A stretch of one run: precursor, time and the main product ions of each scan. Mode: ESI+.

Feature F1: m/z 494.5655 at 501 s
251.0452 : 0.05
307.1154 : 0.07
308.1132 : 0.05
363.1720 : 0.15
419.2351 : 0.06
494.5660 : 1.00

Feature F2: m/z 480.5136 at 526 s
228.2379 : 0.04
256.2649 : 0.04
480.5147 : 1.00

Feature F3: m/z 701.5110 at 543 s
184.0736 : 1.00
185.0780 : 0.04
239.2404 : 0.05
263.2373 : 0.07
337.2703 : 0.04
575.5024 : 0.64
576.5086 : 0.21
577.5145 : 0.09
602.5019 : 0.04
633.5032 : 0.06

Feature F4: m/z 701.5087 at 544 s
123.1140 : 0.03
151.1443 : 0.03
183.0416 : 0.08
184.0730 : 1.00
239.2397 : 0.10
313.2711 : 0.06
337.2727 : 0.05
573.4874 : 0.04
575.5043 : 0.73
576.5075 : 0.32
577.5189 : 0.10
601.5169 : 0.04
603.5295 : 0.05
634.5054 : 0.05

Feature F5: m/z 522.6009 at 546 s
270.3179 : 0.04
520.5835 : 0.10
522.5963 : 1.00

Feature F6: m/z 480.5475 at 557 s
256.2643 : 0.06
465.4915 : 0.05
480.5481 : 1.00

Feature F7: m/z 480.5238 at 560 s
228.2472 : 0.06
480.5185 : 1.00

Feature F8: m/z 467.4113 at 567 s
466.5356 : 1.00
467.4129 : 0.05
467.5374 : 0.30

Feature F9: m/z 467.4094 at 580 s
95.0853 : 0.35
109.1011 : 0.21
123.1133 : 0.20
183.1750 : 0.18
211.2041 : 0.27
464.5202 : 0.22
467.4088 : 1.00

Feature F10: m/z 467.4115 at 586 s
71.0866 : 0.12
81.0701 : 0.20
95.0850 : 0.21
109.1012 : 0.30
111.1114 : 0.13
183.1731 : 0.32
242.2888 : 0.16
467.4096 : 1.00

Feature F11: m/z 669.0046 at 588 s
95.0868 : 0.09
109.0974 : 0.10
127.1123 : 0.13
155.1427 : 0.09
183.1722 : 0.18
383.3167 : 0.48
384.3161 : 0.14
411.3475 : 1.00
412.3552 : 0.30
439.3787 : 0.60
440.3848 : 0.21
467.4101 : 0.37
468.4127 : 0.13
495.4450 : 0.16

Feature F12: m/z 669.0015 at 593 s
127.1118 : 0.06
155.1441 : 0.09
183.1756 : 0.30
211.2044 : 0.06
355.2824 : 0.04
383.3158 : 0.64
384.3189 : 0.14
411.3487 : 1.00
412.3488 : 0.23
439.3797 : 0.42
440.3812 : 0.11
467.4115 : 0.48
468.4156 : 0.14
495.4421 : 0.05

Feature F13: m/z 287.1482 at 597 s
112.0774 : 0.09
115.0531 : 0.28
116.0566 : 0.05
135.0444 : 0.47
136.0444 : 0.05
143.0484 : 0.21
159.0447 : 0.07
171.0436 : 0.18
201.0552 : 1.00
202.0592 : 0.11

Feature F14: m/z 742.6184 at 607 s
86.0956 : 0.26
128.0679 : 0.08
130.0842 : 0.11
132.1016 : 1.00
133.1020 : 0.08
184.0750 : 0.09
383.3089 : 0.06
411.3463 : 0.06
599.5060 : 0.10
601.5217 : 0.40
602.5246 : 0.15

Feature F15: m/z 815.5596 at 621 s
117.0907 : 0.03
175.1287 : 0.02
186.1274 : 0.04
244.1707 : 0.02
447.2906 : 0.05
448.2881 : 0.02
505.3317 : 0.05
621.4290 : 0.03
633.5029 : 0.03
689.6432 : 0.04
815.5607 : 1.00

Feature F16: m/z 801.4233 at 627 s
184.0764 : 0.05
195.0897 : 0.11
283.0153 : 0.03
355.2862 : 0.08
433.3295 : 0.04
495.4424 : 0.03
633.5062 : 1.00
634.5091 : 0.44
635.5107 : 0.08
659.5226 : 0.07

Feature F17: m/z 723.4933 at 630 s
135.1171 : 0.13
148.9978 : 1.00
183.0431 : 0.13
339.2984 : 0.13
575.5045 : 0.26
595.4731 : 0.27
597.4855 : 0.48
598.4879 : 0.17
599.5016 : 0.54
600.5067 : 0.19
601.5195 : 0.78
602.5194 : 0.14
721.4813 : 0.15
723.4979 : 0.51

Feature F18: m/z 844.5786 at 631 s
117.0870 : 0.02
175.1341 : 0.02
184.0754 : 0.10
186.1254 : 0.04
389.2482 : 0.03
447.2934 : 0.04
505.3464 : 0.03
563.3793 : 0.06
601.5163 : 0.03
621.4179 : 0.03
796.5507 : 0.02
842.6613 : 0.03
844.5780 : 1.00

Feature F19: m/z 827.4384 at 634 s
195.0876 : 0.09
355.2846 : 0.04
377.2682 : 0.03
521.4570 : 0.05
659.5215 : 1.00
660.5259 : 0.56
661.5266 : 0.12
685.5530 : 0.03

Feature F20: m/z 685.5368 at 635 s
183.1726 : 0.04
355.2855 : 0.11
383.3203 : 0.08
384.3210 : 0.07
405.2958 : 0.06
437.3659 : 0.05
463.3779 : 0.06
464.3796 : 0.07
485.3594 : 0.06
519.4431 : 0.09
521.4506 : 0.11
683.3662 : 0.05
683.4315 : 0.11
685.5353 : 1.00

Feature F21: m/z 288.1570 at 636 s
115.0551 : 0.22
135.0433 : 0.51
138.0934 : 0.07
143.0490 : 0.24
159.0412 : 0.05
171.0444 : 0.15
173.0612 : 0.15
201.0547 : 1.00
202.0583 : 0.16
230.8896 : 0.09
240.8769 : 0.06
248.9017 : 0.05
286.1469 : 0.15
288.1587 : 0.08

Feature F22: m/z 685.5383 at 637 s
127.1122 : 0.03
183.1741 : 0.04
355.2867 : 0.04
383.3142 : 0.09
384.3209 : 0.06
405.2954 : 0.04
463.3760 : 0.04
485.3650 : 0.03
519.4413 : 0.09
520.4460 : 0.05
521.4620 : 0.04
541.4250 : 0.09
683.4372 : 0.10
685.5385 : 1.00

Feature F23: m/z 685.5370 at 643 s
127.1116 : 0.03
183.1761 : 0.03
303.2282 : 0.03
383.3171 : 0.13
384.3228 : 0.03
405.2989 : 0.09
406.3022 : 0.02
463.3766 : 0.04
485.3626 : 0.04
519.4449 : 0.05
520.4463 : 0.03
541.4232 : 0.03
683.4439 : 0.03
685.5380 : 1.00

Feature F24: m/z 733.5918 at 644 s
184.0729 : 0.37
211.1319 : 0.03
321.2402 : 0.04
383.3153 : 0.07
427.3411 : 0.04
449.3268 : 0.07
464.3838 : 0.03
519.4338 : 0.05
523.4736 : 0.04
533.4167 : 0.03
545.4529 : 0.08
604.5295 : 0.05
731.5830 : 0.20
733.5934 : 1.00

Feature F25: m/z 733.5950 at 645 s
184.0734 : 0.42
383.3174 : 0.04
411.3502 : 0.04
427.3415 : 0.05
437.3676 : 0.03
449.3269 : 0.06
477.3570 : 0.05
519.4329 : 0.04
523.4677 : 0.03
533.4213 : 0.03
545.4545 : 0.03
549.4880 : 0.06
731.5827 : 0.20
733.5922 : 1.00

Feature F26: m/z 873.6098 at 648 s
99.0816 : 0.04
117.0888 : 0.04
215.1453 : 0.03
244.1586 : 0.03
389.2610 : 0.03
563.3837 : 0.07
621.4225 : 0.04
733.6126 : 0.04
871.4003 : 0.03
873.6017 : 1.00

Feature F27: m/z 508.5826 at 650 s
270.3176 : 0.02
506.5301 : 0.21
508.5819 : 1.00

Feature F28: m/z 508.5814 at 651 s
203.0518 : 0.03
506.5301 : 0.31
508.5820 : 1.00

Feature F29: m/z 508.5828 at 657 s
256.2980 : 0.02
506.5295 : 0.34
508.5822 : 1.00

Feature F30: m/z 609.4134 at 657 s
203.0499 : 0.04
380.2441 : 0.05
447.2871 : 0.05
609.4119 : 1.00

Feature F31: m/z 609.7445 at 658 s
280.2578 : 0.04
438.2943 : 0.05
606.5124 : 0.04
609.7465 : 1.00

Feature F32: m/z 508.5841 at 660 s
203.0511 : 0.02
506.5297 : 0.39
508.5819 : 1.00

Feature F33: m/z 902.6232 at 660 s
157.1013 : 0.03
186.1210 : 0.04
273.1783 : 0.03
505.3309 : 0.03
563.3748 : 0.05
619.4007 : 0.03
622.4227 : 0.02
679.4565 : 0.04
733.5767 : 0.03
737.4798 : 0.03
853.5814 : 0.03
900.1469 : 0.04
902.6229 : 1.00

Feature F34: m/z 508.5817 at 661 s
256.3060 : 0.02
506.5309 : 0.43
508.5835 : 1.00

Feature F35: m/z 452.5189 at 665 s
228.2676 : 0.06
452.5201 : 1.00

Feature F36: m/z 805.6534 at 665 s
339.2512 : 0.12
493.4310 : 0.03
577.4395 : 0.07
578.4456 : 0.04
605.4858 : 0.03
606.4786 : 0.03
645.5355 : 0.03
745.4615 : 0.03
745.6356 : 0.05
746.6406 : 0.03
805.6531 : 1.00

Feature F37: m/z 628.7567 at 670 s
389.2466 : 0.03
409.2703 : 0.09
438.7853 : 0.03
447.2933 : 0.03
505.3228 : 0.03
563.3789 : 0.05
564.3761 : 0.03
621.4112 : 0.03
628.7576 : 1.00

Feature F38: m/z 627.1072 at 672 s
351.2225 : 0.22
380.2507 : 0.34
409.2570 : 0.23
438.2840 : 0.26
447.2866 : 0.23
467.3109 : 0.28
505.3336 : 0.54
525.3467 : 0.31
623.0309 : 0.30
624.0365 : 1.00

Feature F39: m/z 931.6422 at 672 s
117.0882 : 0.04
157.1027 : 0.03
273.1869 : 0.05
447.2922 : 0.03
505.3409 : 0.03
563.3705 : 0.03
621.4197 : 0.05
795.5490 : 0.06
931.6443 : 1.00

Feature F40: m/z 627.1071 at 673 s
117.0900 : 0.19
351.2252 : 0.14
389.2522 : 0.14
409.2721 : 0.17
438.2854 : 0.21
447.2946 : 0.20
467.3109 : 0.34
496.3240 : 0.15
505.3337 : 0.20
621.4203 : 0.21
624.0370 : 1.00

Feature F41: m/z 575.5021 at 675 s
573.4937 : 0.10
575.5005 : 1.00

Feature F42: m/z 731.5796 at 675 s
184.0738 : 0.20
265.1723 : 0.03
293.2108 : 0.11
503.3654 : 0.04
509.4219 : 0.04
531.4039 : 0.16
532.4140 : 0.04
602.5243 : 0.04
603.5279 : 0.06
731.5794 : 1.00

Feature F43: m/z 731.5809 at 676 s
184.0729 : 0.17
265.1785 : 0.06
293.2099 : 0.15
294.2105 : 0.02
439.3747 : 0.04
461.3598 : 0.04
503.3677 : 0.04
509.4208 : 0.02
531.4026 : 0.09
532.4043 : 0.04
602.5196 : 0.04
603.5243 : 0.02
729.0002 : 0.03
731.5803 : 1.00

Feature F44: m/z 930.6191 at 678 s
175.1327 : 0.03
203.1281 : 0.02
229.1414 : 0.03
417.2352 : 0.02
475.2963 : 0.05
591.3749 : 0.03
649.4135 : 0.02
707.4626 : 0.04
765.4960 : 0.04
823.5477 : 0.04
928.6383 : 0.04
930.6161 : 1.00

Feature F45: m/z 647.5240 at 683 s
380.2496 : 0.06
389.2573 : 0.07
411.3464 : 0.06
425.3666 : 0.20
438.2860 : 0.09
439.3734 : 0.11
447.2957 : 0.09
453.3974 : 0.06
481.4250 : 0.06
505.3348 : 0.08
621.4091 : 0.07
645.5439 : 0.11
647.5209 : 1.00

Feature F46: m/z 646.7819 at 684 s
380.2452 : 0.82
397.3377 : 0.86
409.7705 : 0.79
419.3185 : 0.69
425.3629 : 0.73
426.3674 : 0.63
447.2948 : 0.90
448.3026 : 0.65
467.3087 : 0.70
505.3339 : 0.73
525.3504 : 1.00
621.4182 : 0.70
622.4265 : 0.73

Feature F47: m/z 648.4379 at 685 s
313.2021 : 0.03
389.2515 : 0.03
397.3324 : 0.03
409.2625 : 0.04
438.2845 : 0.04
447.2760 : 0.03
447.3499 : 0.03
505.3352 : 0.03
525.8576 : 0.03
621.4155 : 0.03
622.4132 : 0.04
645.5298 : 0.05
646.5450 : 0.03
648.4400 : 1.00

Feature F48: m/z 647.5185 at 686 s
175.1343 : 0.21
313.1965 : 0.22
331.2090 : 0.18
351.7312 : 0.16
380.2422 : 0.20
397.3358 : 0.15
425.3665 : 0.16
438.2841 : 0.30
447.2943 : 0.29
505.3342 : 0.20
621.4224 : 0.16
632.7593 : 0.15
645.5464 : 0.67
647.5208 : 1.00

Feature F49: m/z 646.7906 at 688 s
351.7292 : 0.71
371.2451 : 0.45
380.2477 : 0.56
389.2534 : 0.94
409.2663 : 1.00
417.2491 : 0.50
447.2980 : 0.56
467.3158 : 0.58
481.3043 : 0.66
496.8421 : 0.54
505.3289 : 0.46
563.3732 : 0.76
621.4172 : 0.51
632.4301 : 0.55

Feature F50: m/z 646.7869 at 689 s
117.0898 : 0.49
380.2386 : 0.55
409.2674 : 0.47
409.7742 : 0.55
438.2886 : 0.95
447.2954 : 0.98
467.3135 : 0.70
496.8291 : 0.66
505.3330 : 1.00
563.3821 : 0.57
621.4294 : 0.50
632.0934 : 0.49
632.4232 : 0.68
632.7438 : 0.49

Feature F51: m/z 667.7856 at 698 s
409.2651 : 0.07
666.0920 : 0.05
667.7847 : 1.00

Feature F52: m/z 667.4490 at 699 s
117.0932 : 0.04
313.1953 : 0.03
380.2520 : 0.03
438.2809 : 0.04
447.2944 : 0.04
452.2867 : 0.03
475.2900 : 0.04
591.3744 : 0.03
621.4222 : 0.04
651.4217 : 0.03
651.7727 : 0.06
667.4478 : 1.00

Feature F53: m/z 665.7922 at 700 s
158.9668 : 0.60
313.2097 : 0.61
342.2187 : 0.53
351.7265 : 0.52
467.3106 : 0.72
481.8073 : 0.57
496.3299 : 0.63
496.8416 : 0.50
554.3713 : 0.95
621.4318 : 0.49
649.4066 : 0.53
651.4307 : 0.82
651.7759 : 1.00
652.4391 : 0.72

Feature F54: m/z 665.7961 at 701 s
158.9630 : 0.43
389.2545 : 0.94
394.7499 : 0.40
409.2638 : 0.58
417.2458 : 0.42
423.2625 : 0.52
452.2823 : 0.47
475.2906 : 0.41
505.3510 : 0.67
621.4195 : 0.49
651.4352 : 0.71
651.7661 : 1.00

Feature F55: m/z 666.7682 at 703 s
380.2374 : 0.06
389.2556 : 0.04
409.2701 : 0.10
409.7647 : 0.04
423.2669 : 0.04
447.2918 : 0.07
467.3057 : 0.04
496.8248 : 0.03
505.3316 : 0.04
539.8566 : 0.04
621.4207 : 0.06
626.4037 : 0.04
651.7690 : 0.05
666.7694 : 1.00

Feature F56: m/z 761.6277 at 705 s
101.0739 : 0.02
184.0736 : 0.03
321.2370 : 0.04
323.2573 : 0.10
439.3776 : 0.06
440.3772 : 0.05
461.3600 : 0.04
539.4714 : 0.04
540.4744 : 0.02
559.4243 : 0.02
561.4496 : 0.09
562.4530 : 0.04
759.6161 : 0.15
761.6263 : 1.00

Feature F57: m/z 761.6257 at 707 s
101.0709 : 0.20
321.2384 : 0.02
323.2548 : 0.05
439.3781 : 0.07
440.3868 : 0.05
461.3518 : 0.03
539.4509 : 0.03
561.4475 : 0.12
562.4545 : 0.03
759.6070 : 0.15
761.6248 : 1.00

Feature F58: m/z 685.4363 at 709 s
685.4362 : 1.00

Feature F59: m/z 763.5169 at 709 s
101.0710 : 1.00
102.0731 : 0.07
183.1761 : 0.03
323.2543 : 0.08
561.4532 : 0.07
562.4534 : 0.05
759.6140 : 0.05
760.6161 : 0.09
761.4897 : 0.04
761.6265 : 0.94

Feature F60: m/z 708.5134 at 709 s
439.2018 : 0.14
440.2075 : 0.05
495.2669 : 0.57
496.2673 : 0.24
551.3300 : 0.87
552.3351 : 0.27
553.3382 : 0.09
607.3915 : 1.00
608.3922 : 0.46
663.4539 : 0.84
664.4581 : 0.38
665.4598 : 0.09
705.4733 : 0.06
705.7909 : 0.08

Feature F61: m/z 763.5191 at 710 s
101.0705 : 0.98
102.0726 : 0.06
184.0721 : 0.05
321.2454 : 0.06
323.2544 : 0.05
439.3759 : 0.06
559.4355 : 0.06
561.4440 : 0.10
759.6132 : 0.05
760.6058 : 0.17
761.6231 : 1.00

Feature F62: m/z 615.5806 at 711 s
615.4114 : 0.02
615.5806 : 1.00

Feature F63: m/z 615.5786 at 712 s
615.5798 : 1.00

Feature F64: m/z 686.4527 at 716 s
394.2423 : 0.03
452.2898 : 0.04
475.2845 : 0.04
481.3067 : 0.03
510.3188 : 0.03
533.3259 : 0.03
592.3688 : 0.03
649.4219 : 0.04
670.7866 : 0.04
671.1146 : 0.07
671.4543 : 0.03
683.4422 : 0.03
684.4445 : 0.03
686.4525 : 1.00

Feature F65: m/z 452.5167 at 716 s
115.9638 : 0.07
132.9909 : 0.05
452.5201 : 1.00

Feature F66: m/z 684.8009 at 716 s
99.0788 : 0.37
157.1032 : 0.43
394.2512 : 0.58
417.2448 : 0.45
423.2715 : 0.47
533.3362 : 0.43
539.3454 : 0.59
626.4143 : 0.36
670.7950 : 0.52
671.1146 : 1.00
679.4534 : 0.36

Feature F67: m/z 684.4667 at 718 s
158.9621 : 0.56
417.2483 : 0.48
438.2857 : 0.61
467.8019 : 0.41
510.3267 : 0.46
552.7418 : 0.47
559.5201 : 1.00
568.3771 : 0.44
591.3654 : 0.38
670.7726 : 0.64
671.4475 : 0.57
679.4552 : 0.55

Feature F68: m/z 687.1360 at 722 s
99.0826 : 0.03
157.1031 : 0.02
380.7554 : 0.03
389.2513 : 0.03
438.2888 : 0.06
447.2917 : 0.03
467.3049 : 0.02
496.3373 : 0.03
525.3569 : 0.02
539.3485 : 0.03
621.4214 : 0.02
679.4692 : 0.03
685.4388 : 0.17
687.1335 : 1.00

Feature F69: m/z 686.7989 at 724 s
380.2465 : 0.03
438.2886 : 0.05
439.3822 : 0.08
447.2935 : 0.03
467.3068 : 0.04
679.4591 : 0.05
686.7980 : 1.00

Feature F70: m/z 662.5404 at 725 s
155.1445 : 0.03
183.1742 : 0.09
383.3146 : 0.03
411.3505 : 0.11
412.3442 : 0.04
433.3280 : 0.07
439.3789 : 0.42
440.3831 : 0.13
461.3620 : 0.35
462.3611 : 0.08
467.4037 : 0.06
489.3868 : 0.05
517.4227 : 0.03
662.5413 : 1.00

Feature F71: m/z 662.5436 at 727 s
95.0867 : 0.04
183.1743 : 0.17
383.3180 : 0.09
411.3510 : 0.09
412.3503 : 0.07
433.3277 : 0.09
439.3792 : 0.52
440.3835 : 0.20
461.3616 : 0.33
462.3627 : 0.12
467.4119 : 0.09
468.4162 : 0.07
489.3839 : 0.05
662.5427 : 1.00

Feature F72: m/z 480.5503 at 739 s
480.4881 : 0.05
480.5495 : 1.00

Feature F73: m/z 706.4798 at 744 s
380.7499 : 0.05
383.3142 : 0.06
409.2696 : 0.06
438.7863 : 0.05
467.3263 : 0.05
505.3370 : 0.05
706.4814 : 1.00

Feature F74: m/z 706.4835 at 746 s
409.2608 : 0.04
412.3538 : 0.04
525.3442 : 0.04
621.4135 : 0.06
706.4856 : 1.00

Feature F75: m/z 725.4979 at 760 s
123.1185 : 0.07
148.9977 : 0.40
438.2839 : 0.06
467.2961 : 0.06
525.8462 : 0.06
575.5063 : 0.17
576.5118 : 0.12
597.4902 : 0.23
598.4803 : 0.10
685.4321 : 0.07
723.4865 : 0.32
725.4954 : 1.00

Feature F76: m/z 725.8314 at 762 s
148.9977 : 0.37
575.5031 : 0.14
597.4823 : 0.18
598.4849 : 0.08
599.4904 : 0.05
685.4399 : 0.05
723.4940 : 0.28
725.8309 : 1.00

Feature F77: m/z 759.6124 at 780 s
265.1736 : 0.07
293.2086 : 0.10
321.2413 : 0.03
503.3719 : 0.07
531.4026 : 0.06
532.4047 : 0.03
537.4571 : 0.03
559.4355 : 0.04
756.4724 : 0.06
757.0037 : 0.03
757.4875 : 0.04
759.6129 : 1.00

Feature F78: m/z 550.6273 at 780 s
548.5884 : 0.04
550.6329 : 1.00

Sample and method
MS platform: maXis
This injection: run type: blank; method: C18 RP-UHPLC positive maXis
Study: GFOP - Food - Plate16 fruit/veg
Repository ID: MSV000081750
